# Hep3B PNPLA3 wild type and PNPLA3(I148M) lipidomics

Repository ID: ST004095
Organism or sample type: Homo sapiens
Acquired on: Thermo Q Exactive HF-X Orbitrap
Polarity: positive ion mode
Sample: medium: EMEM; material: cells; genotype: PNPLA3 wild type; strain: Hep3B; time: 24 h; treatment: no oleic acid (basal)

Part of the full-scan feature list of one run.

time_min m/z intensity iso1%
13.91 666.602 9.4e5 -
13.91 700.607 6.8e5 -
13.92 1260.034 9.6e5 90
13.92 352.246 6.6e5 -
13.94 902.817 1.5e6 69
13.94 876.802 1.4e6 46
13.94 1254.842 7.5e5 88
13.94 874.785 5.8e5 -
13.94 850.784 5.8e5 -
13.94 338.342 5.6e5 -
13.96 1237.815 3.9e6 72
13.96 723.602 3.9e6 -
13.96 729.661 2.1e6 39
13.96 1259.797 8.0e5 70
13.96 271.152 7.8e5 -
13.96 722.596 7.5e5 -
13.96 725.687 6.5e5 -
13.97 707.605 1.5e6 56
13.99 745.656 3.6e6 42
13.99 1027.913 1.3e6 76
13.99 683.657 8.0e5 -
14.00 724.605 2.0e6 -
14.00 1005.857 1.6e6 58
14.00 1011.906 1.0e6 83
14.00 704.631 7.8e5 -
14.00 290.269 5.7e5 -
14.00 759.673 5.7e5 -
14.02 707.495 8.1e5 70
14.03 720.590 5.9e6 50
14.03 274.274 2.2e6 20
14.03 665.655 2.0e6 -
14.03 691.527 1.4e6 61
14.03 641.598 1.1e6 60
14.03 944.703 6.5e5 57
14.03 760.668 5.5e5 -
14.05 748.614 1.6e6 -
14.05 655.566 1.0e6 56
14.05 658.624 9.7e5 37
14.06 818.567 2.0e6 49
14.06 686.575 1.3e6 55
